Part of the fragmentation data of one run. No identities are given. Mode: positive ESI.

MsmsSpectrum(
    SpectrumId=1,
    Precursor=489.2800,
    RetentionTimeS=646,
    peak_mz=np.array([123.096, 223.015, 229.218, 259.217, 269.156, 317.014, 329.221, 341.337, 359.243, 375.187, 377.140, 391.154, 401.216, 411.205, 415.240, 426.355, 429.271, 431.235, 433.282, 443.490, 444.681, 445.350, 453.298, 454.285, 461.285, 471.369, 472.290, 480.807]),
    rel_int=np.array([10, 5, 6, 5, 7, 12, 7, 6, 9, 7, 9, 5, 13, 8, 7, 6, 27, 24, 6, 9, 6, 7, 12, 14, 6, 100, 57, 55])
)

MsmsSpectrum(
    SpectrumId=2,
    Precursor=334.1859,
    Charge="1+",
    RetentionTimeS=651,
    peak_mz=np.array([97.091, 99.084, 101.141, 109.108, 111.085, 113.088, 115.083, 123.100, 137.157, 139.101, 141.119, 149.155, 155.112, 157.078, 167.137, 169.123, 171.129, 204.204, 212.248, 215.138, 257.163, 274.223, 298.310, 299.180, 316.209, 317.188]),
    rel_int=np.array([20, 8, 22, 9, 7, 10, 13, 5, 5, 4, 5, 6, 4, 12, 7, 25, 23, 8, 4, 6, 5, 9, 8, 16, 46, 100])
)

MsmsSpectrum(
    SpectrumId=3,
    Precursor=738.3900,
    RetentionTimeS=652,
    peak_mz=np.array([548.282, 549.302, 608.479, 678.230, 679.229, 680.256, 694.320, 703.441, 719.779, 720.513, 721.477]),
    rel_int=np.array([100, 4, 8, 11, 6, 7, 6, 5, 5, 11, 13])
)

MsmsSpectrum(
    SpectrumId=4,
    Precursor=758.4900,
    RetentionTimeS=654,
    peak_mz=np.array([123.041, 133.086, 149.045, 184.073, 221.085, 225.043, 281.051, 283.265, 299.062, 341.018, 355.069, 359.029, 415.036, 429.087, 758.494]),
    rel_int=np.array([6, 4, 6, 100, 5, 5, 12, 5, 13, 9, 9, 9, 11, 7, 4])
)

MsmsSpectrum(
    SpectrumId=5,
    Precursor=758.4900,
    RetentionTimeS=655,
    peak_mz=np.array([184.069, 281.001, 299.108, 341.053, 355.135, 429.178, 430.131, 453.379, 454.291, 503.078, 504.298, 570.414, 600.375, 626.420, 628.490, 637.424, 669.972, 681.356, 694.987, 698.375, 699.337, 700.503, 705.518, 714.477, 722.514, 723.434, 740.589, 741.498]),
    rel_int=np.array([33, 52, 15, 15, 15, 30, 13, 12, 12, 74, 18, 12, 14, 15, 25, 21, 13, 13, 16, 29, 23, 21, 17, 13, 14, 44, 61, 100])
)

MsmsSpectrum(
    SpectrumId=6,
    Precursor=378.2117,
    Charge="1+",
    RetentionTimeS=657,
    peak_mz=np.array([95.121, 99.100, 101.078, 111.052, 113.062, 115.040, 121.161, 123.143, 137.114, 141.078, 142.150, 151.199, 155.167, 157.135, 220.156, 231.067, 247.160, 248.190, 290.305, 315.206, 318.289, 320.189, 321.104, 341.972, 343.110, 359.397, 360.236, 361.198]),
    rel_int=np.array([15, 52, 32, 33, 32, 37, 12, 29, 11, 25, 13, 9, 11, 50, 10, 12, 9, 36, 14, 9, 15, 8, 9, 10, 20, 12, 100, 85])
)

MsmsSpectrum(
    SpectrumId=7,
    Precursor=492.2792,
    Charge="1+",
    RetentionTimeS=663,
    peak_mz=np.array([113.109, 123.022, 153.202, 157.102, 215.128, 227.125, 248.200, 264.160, 287.153, 345.360, 350.219, 361.252, 362.202, 404.300, 415.445, 418.404, 425.299, 429.291, 432.180, 434.358, 439.303, 447.475, 448.346, 456.509, 457.287, 474.460, 475.265, 483.695]),
    rel_int=np.array([9, 14, 5, 12, 4, 5, 4, 4, 6, 8, 5, 4, 25, 6, 5, 4, 5, 5, 33, 7, 4, 5, 6, 10, 15, 100, 51, 10])
)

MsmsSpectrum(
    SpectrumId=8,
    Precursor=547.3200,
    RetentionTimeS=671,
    peak_mz=np.array([177.193, 327.309, 357.267, 389.251, 401.343, 415.336, 417.378, 431.376, 433.348, 435.357, 447.404, 459.304, 471.351, 473.454, 485.411, 487.310, 488.700, 489.354, 501.508, 503.413, 511.393, 512.302, 528.493, 529.449, 530.422]),
    rel_int=np.array([4, 4, 5, 4, 4, 5, 15, 4, 5, 4, 6, 12, 4, 5, 9, 27, 6, 13, 7, 7, 11, 10, 19, 100, 34])
)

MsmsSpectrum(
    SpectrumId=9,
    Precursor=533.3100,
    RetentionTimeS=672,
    peak_mz=np.array([343.222, 345.245, 347.247, 403.203, 419.270, 433.318, 445.385, 459.339, 471.457, 473.309, 475.407, 487.463, 488.795, 489.435, 497.473, 498.337, 514.595, 515.443, 516.337, 524.889, 527.650]),
    rel_int=np.array([7, 4, 4, 15, 5, 5, 13, 4, 5, 21, 12, 8, 4, 6, 22, 10, 11, 100, 20, 23, 5])
)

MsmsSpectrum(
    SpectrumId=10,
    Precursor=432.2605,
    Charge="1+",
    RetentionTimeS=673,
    peak_mz=np.array([112.998, 123.115, 205.196, 263.189, 275.165, 293.246, 303.269, 311.380, 312.301, 313.231, 319.201, 320.963, 323.022, 329.160, 333.180, 345.154, 355.981, 371.304, 373.139, 375.249, 387.364, 389.241, 397.266, 398.267, 405.361, 415.311, 416.199]),
    rel_int=np.array([6, 6, 5, 5, 5, 4, 5, 5, 7, 15, 5, 11, 6, 4, 6, 13, 5, 5, 24, 18, 10, 9, 9, 8, 6, 100, 69])
)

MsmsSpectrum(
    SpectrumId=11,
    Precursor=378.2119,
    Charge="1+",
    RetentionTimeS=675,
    peak_mz=np.array([83.112, 95.098, 99.083, 101.083, 109.134, 113.065, 115.053, 123.140, 125.161, 137.112, 139.101, 141.157, 157.127, 159.156, 171.136, 215.229, 248.120, 252.153, 301.250, 311.318, 314.316, 318.268, 319.273, 332.340, 342.350, 343.256, 360.346, 361.258]),
    rel_int=np.array([9, 14, 54, 24, 13, 40, 39, 30, 8, 9, 7, 20, 44, 8, 17, 7, 37, 7, 12, 7, 8, 20, 9, 11, 16, 12, 100, 81])
)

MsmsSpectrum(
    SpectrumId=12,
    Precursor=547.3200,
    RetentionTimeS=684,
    peak_mz=np.array([343.235, 361.310, 389.294, 415.302, 417.310, 431.375, 447.442, 459.396, 470.476, 473.382, 484.056, 485.422, 487.334, 489.447, 501.416, 503.347, 511.550, 512.355, 515.349, 528.658, 529.462, 530.372, 538.496]),
    rel_int=np.array([5, 4, 5, 5, 16, 4, 6, 13, 4, 8, 4, 4, 26, 20, 5, 10, 12, 10, 5, 22, 100, 40, 8])
)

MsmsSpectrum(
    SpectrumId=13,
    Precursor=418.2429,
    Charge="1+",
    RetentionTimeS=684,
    peak_mz=np.array([123.070, 127.139, 133.135, 177.116, 193.162, 195.145, 255.159, 275.165, 279.196, 289.077, 303.205, 313.357, 317.224, 319.249, 331.245, 345.266, 357.212, 359.169, 361.288, 363.207, 373.283, 375.349, 377.282, 383.318, 384.278, 400.453, 401.324, 402.249]),
    rel_int=np.array([5, 8, 5, 5, 4, 21, 5, 10, 4, 5, 6, 10, 5, 5, 14, 7, 7, 24, 10, 16, 9, 8, 5, 11, 5, 14, 100, 36])
)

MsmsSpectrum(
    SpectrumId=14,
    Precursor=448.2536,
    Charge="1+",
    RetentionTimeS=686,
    peak_mz=np.array([97.135, 99.019, 101.053, 109.124, 111.113, 113.031, 115.107, 123.120, 125.051, 136.954, 141.183, 157.065, 169.085, 180.978, 187.127, 289.260, 290.241, 318.197, 371.254, 381.291, 388.198, 403.048, 404.144, 413.199, 429.344, 430.332, 431.198, 432.020]),
    rel_int=np.array([12, 15, 8, 13, 11, 11, 14, 13, 9, 7, 13, 15, 29, 17, 10, 8, 10, 33, 13, 7, 11, 13, 7, 30, 23, 48, 100, 9])
)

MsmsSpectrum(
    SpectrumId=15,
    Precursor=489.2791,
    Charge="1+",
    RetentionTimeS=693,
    peak_mz=np.array([123.102, 255.211, 264.929, 317.130, 329.338, 335.177, 341.147, 357.378, 359.220, 377.121, 389.297, 391.238, 401.362, 415.221, 425.676, 429.342, 431.185, 433.396, 443.432, 445.354, 447.257, 453.449, 454.358, 457.419, 470.454, 471.403, 472.371, 480.938]),
    rel_int=np.array([4, 5, 6, 46, 5, 11, 4, 4, 11, 61, 4, 4, 11, 5, 5, 17, 13, 5, 7, 10, 5, 10, 12, 10, 13, 100, 30, 30])
)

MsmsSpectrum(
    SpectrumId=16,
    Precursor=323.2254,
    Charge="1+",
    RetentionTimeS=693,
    peak_mz=np.array([123.066, 137.114, 177.135, 179.204, 193.128, 209.160, 223.167, 235.154, 249.090, 261.106, 263.112, 265.129, 277.262, 281.224, 287.201, 305.142, 323.230]),
    rel_int=np.array([3, 1, 1, 2, 2, 4, 2, 3, 1, 1, 8, 4, 3, 2, 3, 26, 100])
)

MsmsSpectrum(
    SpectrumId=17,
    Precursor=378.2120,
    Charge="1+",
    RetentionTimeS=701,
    peak_mz=np.array([95.132, 97.079, 99.032, 101.137, 107.099, 111.029, 113.131, 115.047, 123.149, 127.164, 137.109, 139.169, 141.150, 142.163, 155.117, 157.153, 159.106, 165.155, 248.138, 264.301, 290.317, 318.265, 320.255, 332.270, 343.205, 359.379, 360.302, 361.219]),
    rel_int=np.array([15, 45, 75, 26, 12, 31, 36, 51, 24, 11, 15, 10, 25, 12, 16, 42, 16, 9, 22, 11, 11, 26, 12, 18, 36, 28, 100, 88])
)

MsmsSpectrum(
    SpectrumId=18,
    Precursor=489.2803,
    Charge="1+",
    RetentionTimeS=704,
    peak_mz=np.array([123.042, 133.086, 204.981, 222.991, 265.001, 291.126, 317.106, 335.116, 353.128, 471.424]),
    rel_int=np.array([5, 6, 38, 35, 5, 9, 76, 100, 9, 6])
)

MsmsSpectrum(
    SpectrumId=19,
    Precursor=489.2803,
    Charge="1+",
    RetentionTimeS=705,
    peak_mz=np.array([123.095, 205.056, 255.145, 265.025, 283.119, 317.104, 327.196, 331.159, 335.229, 357.196, 359.214, 377.210, 389.290, 391.277, 401.264, 429.214, 431.317, 433.289, 439.527, 443.178, 447.245, 452.687, 453.435, 454.311, 457.362, 471.292, 472.254, 480.781]),
    rel_int=np.array([5, 4, 4, 4, 5, 67, 5, 5, 14, 5, 6, 84, 4, 6, 5, 20, 13, 5, 5, 9, 5, 4, 10, 9, 8, 100, 27, 48])
)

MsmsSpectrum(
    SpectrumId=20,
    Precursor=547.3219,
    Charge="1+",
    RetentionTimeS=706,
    peak_mz=np.array([245.147, 267.272, 333.253, 343.234, 345.208, 405.376, 415.376, 417.161, 435.237, 443.186, 453.405, 459.375, 471.303, 473.301, 485.496, 487.221, 488.220, 489.321, 501.466, 503.292, 511.329, 512.307, 515.333, 528.675, 529.437, 530.332, 536.391, 538.900]),
    rel_int=np.array([4, 4, 4, 5, 6, 5, 6, 22, 4, 5, 5, 8, 4, 7, 6, 18, 6, 23, 5, 10, 13, 8, 4, 24, 100, 46, 4, 5])
)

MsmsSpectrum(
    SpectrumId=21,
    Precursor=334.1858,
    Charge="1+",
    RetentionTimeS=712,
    peak_mz=np.array([97.114, 99.082, 101.037, 109.100, 111.099, 113.112, 115.085, 123.148, 131.141, 139.080, 141.169, 149.101, 155.061, 157.140, 166.932, 169.078, 183.120, 187.132, 202.173, 215.171, 220.232, 257.288, 258.979, 274.341, 292.183, 299.178, 316.255, 317.200]),
    rel_int=np.array([36, 17, 29, 27, 16, 16, 27, 13, 10, 9, 14, 15, 10, 25, 9, 29, 9, 7, 6, 17, 6, 10, 6, 15, 6, 20, 83, 100])
)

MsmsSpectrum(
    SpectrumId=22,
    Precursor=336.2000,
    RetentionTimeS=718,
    peak_mz=np.array([95.120, 98.988, 115.102, 123.142, 137.103, 157.194, 164.069, 204.215, 206.099, 212.258, 218.201, 222.210, 232.220, 236.251, 248.221, 262.181, 276.217, 277.343, 278.140, 282.249, 290.301, 292.278, 300.155, 301.324, 318.267, 319.235]),
    rel_int=np.array([5, 13, 6, 14, 5, 9, 5, 8, 4, 4, 4, 14, 5, 4, 10, 9, 9, 8, 12, 5, 8, 5, 9, 15, 100, 56])
)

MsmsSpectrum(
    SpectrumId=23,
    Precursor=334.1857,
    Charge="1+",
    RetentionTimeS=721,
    peak_mz=np.array([99.132, 101.102, 109.099, 111.103, 113.019, 115.155, 123.087, 131.120, 141.029, 149.107, 157.120, 164.161, 167.156, 169.117, 171.144, 203.060, 204.220, 215.185, 225.170, 243.135, 257.220, 267.330, 274.235, 276.056, 292.176, 299.159, 316.268, 317.150]),
    rel_int=np.array([25, 27, 15, 12, 27, 15, 10, 11, 9, 22, 15, 9, 17, 23, 22, 11, 8, 15, 6, 8, 6, 6, 16, 7, 8, 23, 69, 100])
)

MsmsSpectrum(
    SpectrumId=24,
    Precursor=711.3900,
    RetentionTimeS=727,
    peak_mz=np.array([309.187, 311.250, 337.177, 351.255, 365.180, 395.207, 421.255, 425.141, 437.217, 439.234, 465.323, 466.671, 467.411, 479.226, 523.207, 525.275, 581.418, 623.507, 635.494, 637.372, 650.459, 651.362, 653.318, 665.383, 667.047, 692.627, 693.522, 694.408]),
    rel_int=np.array([16, 13, 19, 14, 15, 14, 14, 13, 15, 13, 17, 15, 14, 15, 27, 15, 54, 21, 22, 18, 15, 36, 100, 14, 22, 16, 92, 39])
)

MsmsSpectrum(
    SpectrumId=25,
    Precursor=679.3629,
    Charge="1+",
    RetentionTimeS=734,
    peak_mz=np.array([277.255, 337.285, 351.274, 357.033, 361.366, 387.316, 393.259, 395.371, 465.559, 477.340, 479.471, 481.436, 491.484, 493.450, 497.358, 505.598, 547.469, 549.373, 561.310, 564.364, 565.382, 581.497, 589.678, 619.477, 623.498, 661.572, 662.678, 670.987]),
    rel_int=np.array([28, 23, 37, 20, 22, 28, 39, 26, 22, 24, 47, 34, 44, 63, 21, 22, 23, 85, 45, 19, 69, 20, 19, 48, 22, 66, 100, 24])
)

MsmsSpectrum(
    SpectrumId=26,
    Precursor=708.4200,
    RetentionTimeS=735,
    peak_mz=np.array([189.190, 368.379, 371.277, 408.399, 464.382, 490.371, 492.316, 493.285, 507.443, 550.528, 576.405, 578.501, 592.443, 621.413, 623.315, 632.588, 634.512, 645.652, 648.249, 649.550, 650.532, 662.534, 663.656, 673.439, 689.524, 690.630, 691.635, 699.741]),
    rel_int=np.array([9, 8, 9, 9, 9, 8, 13, 9, 8, 11, 22, 23, 8, 100, 15, 11, 10, 11, 55, 12, 16, 15, 9, 31, 23, 44, 48, 13])
)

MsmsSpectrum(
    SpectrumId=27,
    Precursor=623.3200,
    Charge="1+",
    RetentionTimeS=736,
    peak_mz=np.array([147.117, 148.120, 189.164, 239.047, 244.998, 295.109, 296.113, 321.029, 377.091, 378.095, 433.154, 434.158, 435.160, 566.250, 623.317]),
    rel_int=np.array([6, 3, 2, 2, 6, 3, 3, 2, 5, 5, 30, 47, 12, 3, 100])
)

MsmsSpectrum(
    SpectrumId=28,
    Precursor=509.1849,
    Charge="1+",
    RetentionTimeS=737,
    peak_mz=np.array([223.031, 279.119, 397.050, 453.125]),
    rel_int=np.array([12, 9, 4, 100])
)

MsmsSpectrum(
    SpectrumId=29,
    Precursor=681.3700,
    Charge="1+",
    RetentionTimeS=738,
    peak_mz=np.array([262.327, 365.227, 409.248, 435.311, 437.317, 453.277, 500.579, 501.666, 507.357, 518.556, 519.560, 523.435, 549.550, 551.291, 561.501, 581.272, 593.434, 621.355, 622.410, 623.440, 635.516, 639.332, 645.501, 662.729, 663.574, 664.528, 672.353, 673.166]),
    rel_int=np.array([14, 8, 8, 8, 17, 10, 28, 10, 8, 11, 8, 9, 9, 33, 9, 8, 11, 57, 100, 15, 8, 19, 8, 9, 34, 9, 10, 15])
)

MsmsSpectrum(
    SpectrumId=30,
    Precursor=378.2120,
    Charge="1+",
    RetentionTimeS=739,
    peak_mz=np.array([97.081, 99.059, 101.127, 109.140, 111.114, 113.132, 115.091, 123.088, 137.097, 141.076, 142.105, 153.058, 155.185, 157.111, 159.054, 195.166, 248.185, 317.988, 320.284, 321.191, 322.138, 342.341, 343.202, 350.329, 359.380, 360.306, 361.256, 369.750]),
    rel_int=np.array([42, 46, 23, 7, 27, 31, 30, 26, 8, 21, 12, 9, 8, 31, 11, 9, 24, 22, 11, 8, 14, 16, 21, 7, 9, 100, 71, 7])
)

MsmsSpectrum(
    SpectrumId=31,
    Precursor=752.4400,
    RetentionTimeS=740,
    peak_mz=np.array([323.081, 337.283, 347.322, 407.323, 440.390, 461.312, 464.249, 549.424, 564.488, 577.127, 593.402, 620.629, 621.565, 622.393, 676.206, 678.609, 691.450, 692.579, 693.444, 708.446, 716.250, 717.583, 718.623, 721.969, 733.803, 734.577, 735.639, 743.530]),
    rel_int=np.array([17, 19, 22, 20, 20, 18, 20, 17, 18, 24, 20, 24, 30, 58, 31, 32, 21, 69, 19, 17, 23, 37, 16, 23, 28, 96, 100, 22])
)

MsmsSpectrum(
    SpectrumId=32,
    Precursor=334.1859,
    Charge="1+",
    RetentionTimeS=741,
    peak_mz=np.array([97.117, 99.134, 111.130, 113.099, 115.145, 123.110, 141.102, 149.137, 157.105, 167.150, 169.143, 171.079, 178.209, 180.123, 192.239, 215.271, 217.175, 232.238, 250.803, 256.897, 267.262, 271.011, 274.337, 274.952, 288.358, 299.227, 316.217, 317.176]),
    rel_int=np.array([37, 18, 16, 15, 25, 10, 9, 23, 24, 13, 30, 21, 9, 6, 6, 9, 6, 7, 7, 7, 7, 6, 11, 8, 6, 20, 61, 100])
)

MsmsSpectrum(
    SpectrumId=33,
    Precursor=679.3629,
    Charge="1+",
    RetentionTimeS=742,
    peak_mz=np.array([235.054, 267.237, 293.121, 320.264, 375.210, 399.316, 407.251, 413.095, 435.370, 463.052, 464.247, 491.385, 503.508, 507.552, 547.415, 549.209, 565.448, 585.371, 591.390, 605.593, 617.548, 619.500, 621.435, 622.475, 623.430, 643.508, 661.479, 662.477]),
    rel_int=np.array([17, 11, 19, 13, 11, 12, 15, 12, 21, 13, 15, 16, 11, 15, 14, 55, 15, 14, 18, 12, 11, 53, 16, 12, 17, 28, 100, 82])
)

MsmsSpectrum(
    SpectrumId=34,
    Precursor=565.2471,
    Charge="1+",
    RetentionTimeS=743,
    peak_mz=np.array([215.139, 241.196, 271.196, 279.098, 335.165, 453.163, 509.171, 547.365]),
    rel_int=np.array([5, 4, 11, 5, 16, 6, 100, 8])
)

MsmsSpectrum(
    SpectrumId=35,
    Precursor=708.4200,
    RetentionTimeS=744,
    peak_mz=np.array([243.098, 336.396, 348.156, 362.275, 393.328, 478.235, 517.380, 535.430, 548.443, 561.654, 576.599, 578.453, 608.179, 620.514, 621.498, 623.364, 648.486, 649.459, 650.447, 661.698, 662.595, 663.736, 664.571, 672.800, 673.589, 689.553, 690.634, 691.499]),
    rel_int=np.array([12, 12, 15, 14, 11, 17, 14, 26, 12, 12, 15, 46, 12, 21, 21, 25, 33, 20, 24, 12, 12, 21, 13, 13, 14, 35, 100, 86])
)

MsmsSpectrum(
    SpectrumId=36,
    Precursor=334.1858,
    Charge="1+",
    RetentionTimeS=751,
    peak_mz=np.array([97.062, 99.076, 101.093, 109.142, 111.051, 113.152, 115.142, 125.130, 131.069, 139.125, 141.101, 143.115, 157.112, 165.152, 167.134, 169.167, 171.118, 187.198, 204.165, 211.083, 215.154, 247.033, 271.068, 274.197, 298.046, 299.174, 316.222, 317.137]),
    rel_int=np.array([30, 6, 33, 19, 11, 16, 13, 6, 5, 6, 11, 4, 20, 8, 10, 19, 36, 5, 9, 4, 14, 4, 5, 8, 11, 24, 51, 100])
)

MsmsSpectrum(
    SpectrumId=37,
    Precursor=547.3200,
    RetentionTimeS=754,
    peak_mz=np.array([303.115, 309.247, 335.350, 363.183, 374.184, 375.151, 403.216, 415.344, 417.266, 433.375, 443.240, 445.190, 447.235, 459.374, 471.389, 473.343, 487.361, 489.328, 503.249, 511.329, 512.341, 513.156, 515.417, 528.572, 529.428, 530.287, 536.390, 538.783]),
    rel_int=np.array([5, 5, 5, 4, 4, 5, 5, 5, 18, 4, 4, 5, 4, 14, 5, 5, 27, 14, 9, 14, 10, 4, 5, 17, 100, 39, 7, 11])
)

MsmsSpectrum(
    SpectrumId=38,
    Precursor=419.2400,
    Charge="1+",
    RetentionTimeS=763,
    peak_mz=np.array([123.106, 149.166, 247.256, 249.310, 263.167, 275.139, 289.211, 293.219, 305.255, 307.214, 319.145, 321.257, 331.290, 341.240, 345.181, 357.322, 359.191, 361.244, 363.179, 373.358, 375.344, 377.321, 383.312, 384.226, 391.212, 401.322, 402.238, 410.968]),
    rel_int=np.array([6, 4, 4, 5, 5, 28, 7, 21, 5, 8, 4, 5, 9, 5, 7, 7, 17, 8, 32, 6, 8, 6, 15, 7, 5, 100, 30, 7])
)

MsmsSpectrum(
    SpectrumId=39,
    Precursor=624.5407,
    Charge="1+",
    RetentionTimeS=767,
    peak_mz=np.array([133.018, 177.092, 221.116, 273.148, 327.174, 467.314, 606.494, 607.484]),
    rel_int=np.array([5, 5, 6, 9, 51, 100, 6, 24])
)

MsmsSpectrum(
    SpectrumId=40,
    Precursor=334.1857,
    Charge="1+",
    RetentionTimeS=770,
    peak_mz=np.array([97.120, 99.119, 111.113, 113.101, 115.056, 123.099, 125.083, 127.108, 131.143, 141.078, 149.129, 155.163, 157.120, 167.120, 169.093, 171.115, 203.250, 204.153, 213.096, 215.180, 274.239, 276.091, 288.230, 289.742, 299.240, 306.364, 316.210, 317.150]),
    rel_int=np.array([24, 14, 14, 17, 18, 13, 7, 6, 6, 13, 6, 4, 13, 12, 22, 20, 4, 9, 5, 13, 9, 8, 4, 6, 12, 8, 59, 100])
)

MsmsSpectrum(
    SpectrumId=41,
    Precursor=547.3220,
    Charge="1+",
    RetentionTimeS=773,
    peak_mz=np.array([251.126, 286.240, 309.262, 357.028, 361.411, 403.315, 405.339, 417.256, 427.254, 431.431, 447.361, 459.261, 471.262, 473.333, 485.359, 487.285, 489.260, 501.194, 503.294, 510.937, 511.562, 512.333, 515.461, 519.334, 528.549, 529.427, 530.400, 538.691]),
    rel_int=np.array([4, 5, 5, 5, 6, 5, 6, 28, 5, 6, 5, 17, 4, 8, 8, 20, 17, 5, 7, 6, 9, 12, 8, 5, 26, 100, 48, 7])
)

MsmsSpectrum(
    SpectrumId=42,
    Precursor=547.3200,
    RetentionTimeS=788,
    peak_mz=np.array([177.122, 259.299, 263.013, 279.224, 303.169, 353.069, 415.343, 417.336, 427.234, 433.314, 443.181, 447.367, 459.344, 470.434, 473.266, 487.188, 488.487, 489.300, 501.418, 503.293, 505.143, 511.376, 512.379, 528.676, 529.444, 530.381, 538.169, 538.940]),
    rel_int=np.array([5, 4, 5, 5, 5, 5, 6, 23, 4, 5, 6, 6, 12, 5, 10, 23, 5, 13, 7, 10, 4, 16, 10, 31, 100, 58, 6, 5])
)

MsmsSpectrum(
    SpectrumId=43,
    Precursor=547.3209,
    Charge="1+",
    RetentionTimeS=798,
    peak_mz=np.array([289.098, 303.249, 305.116, 335.266, 347.148, 357.136, 377.278, 417.296, 419.380, 433.276, 437.271, 447.284, 459.302, 471.318, 473.296, 485.952, 487.232, 489.336, 501.424, 503.037, 505.245, 511.396, 512.263, 528.485, 529.372, 530.375, 536.404, 538.359]),
    rel_int=np.array([6, 4, 5, 4, 5, 5, 4, 19, 4, 7, 5, 6, 14, 6, 9, 5, 18, 21, 6, 9, 4, 12, 8, 21, 100, 40, 5, 8])
)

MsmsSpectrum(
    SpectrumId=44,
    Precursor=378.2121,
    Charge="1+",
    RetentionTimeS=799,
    peak_mz=np.array([84.975, 99.079, 101.044, 113.052, 115.134, 123.101, 124.102, 125.107, 137.124, 139.079, 141.157, 142.047, 153.095, 155.146, 157.055, 159.171, 203.228, 231.179, 248.205, 318.131, 320.380, 324.038, 325.650, 332.390, 343.259, 350.284, 360.278, 361.198]),
    rel_int=np.array([7, 59, 24, 31, 42, 21, 9, 7, 10, 9, 32, 8, 8, 8, 36, 15, 10, 13, 41, 28, 11, 8, 6, 10, 17, 12, 100, 90])
)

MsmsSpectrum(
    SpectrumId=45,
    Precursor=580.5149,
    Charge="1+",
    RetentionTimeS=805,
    peak_mz=np.array([133.124, 177.110, 184.055, 273.208, 283.168, 423.327, 562.494, 563.481]),
    rel_int=np.array([4, 6, 9, 6, 50, 100, 50, 23])
)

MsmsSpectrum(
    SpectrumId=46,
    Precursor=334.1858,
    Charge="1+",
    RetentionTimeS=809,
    peak_mz=np.array([99.123, 101.115, 109.093, 113.078, 115.045, 123.095, 125.143, 131.100, 139.164, 140.964, 149.163, 157.023, 161.138, 167.139, 169.102, 171.082, 187.097, 204.261, 215.178, 225.102, 257.322, 271.120, 274.203, 276.078, 287.982, 299.262, 316.158, 317.190]),
    rel_int=np.array([18, 27, 14, 20, 20, 16, 9, 11, 8, 6, 18, 19, 6, 11, 36, 30, 7, 7, 8, 9, 6, 7, 12, 6, 5, 15, 75, 100])
)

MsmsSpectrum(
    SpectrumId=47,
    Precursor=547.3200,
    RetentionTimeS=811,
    peak_mz=np.array([227.121, 255.092, 279.198, 343.134, 374.307, 386.981, 389.349, 403.363, 415.313, 417.259, 447.251, 459.243, 469.325, 471.290, 473.364, 485.454, 487.209, 489.222, 501.280, 503.481, 511.394, 512.436, 515.321, 528.794, 529.479, 530.374, 538.246, 538.957]),
    rel_int=np.array([6, 6, 5, 8, 6, 7, 6, 5, 6, 28, 7, 12, 6, 7, 8, 8, 27, 25, 6, 8, 16, 10, 7, 39, 100, 57, 12, 11])
)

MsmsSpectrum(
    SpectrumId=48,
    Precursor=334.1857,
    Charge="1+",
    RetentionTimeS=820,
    peak_mz=np.array([93.125, 97.089, 111.138, 113.063, 115.068, 125.045, 141.184, 149.114, 155.059, 157.026, 167.158, 169.108, 171.078, 187.030, 204.136, 215.209, 218.246, 246.261, 257.095, 267.282, 271.145, 274.294, 276.280, 299.193, 306.055, 316.205, 317.206]),
    rel_int=np.array([5, 16, 14, 21, 12, 7, 7, 14, 6, 11, 14, 33, 26, 8, 4, 19, 5, 5, 7, 6, 5, 8, 7, 20, 4, 69, 100])
)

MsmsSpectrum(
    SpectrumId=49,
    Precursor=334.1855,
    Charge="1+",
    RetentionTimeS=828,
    peak_mz=np.array([97.134, 99.042, 101.102, 109.130, 111.001, 113.141, 115.122, 123.132, 141.142, 149.126, 157.117, 167.144, 169.131, 171.104, 204.155, 215.115, 220.269, 232.271, 257.273, 260.247, 267.263, 271.192, 274.280, 275.942, 298.357, 299.232, 316.327, 317.251]),
    rel_int=np.array([36, 18, 36, 25, 11, 23, 27, 15, 7, 16, 19, 16, 27, 34, 7, 23, 8, 8, 7, 7, 12, 8, 16, 15, 7, 21, 79, 100])
)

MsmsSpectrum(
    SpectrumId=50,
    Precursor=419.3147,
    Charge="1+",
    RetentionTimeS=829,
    peak_mz=np.array([71.060, 85.097, 113.078, 127.119, 141.170, 149.062, 261.120, 275.073, 289.169, 293.168, 331.193, 359.250, 361.210, 363.232, 373.294, 383.293, 401.241, 402.202, 419.312]),
    rel_int=np.array([7, 22, 6, 61, 5, 10, 8, 100, 8, 24, 4, 8, 6, 8, 5, 6, 42, 13, 61])
)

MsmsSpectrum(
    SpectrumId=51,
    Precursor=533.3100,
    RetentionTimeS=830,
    peak_mz=np.array([123.107, 329.285, 343.234, 345.218, 375.289, 401.247, 403.255, 419.238, 421.317, 429.243, 433.314, 435.385, 445.416, 457.248, 459.288, 469.562, 471.430, 473.216, 475.403, 477.392, 487.436, 489.211, 497.414, 498.384, 515.274, 516.274, 524.743, 525.400]),
    rel_int=np.array([5, 4, 5, 6, 5, 5, 20, 5, 5, 5, 7, 4, 12, 6, 4, 5, 5, 30, 23, 6, 6, 15, 14, 12, 100, 37, 42, 8])
)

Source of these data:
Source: Homo sapiens
MS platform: LTQ Velos ETD
Sample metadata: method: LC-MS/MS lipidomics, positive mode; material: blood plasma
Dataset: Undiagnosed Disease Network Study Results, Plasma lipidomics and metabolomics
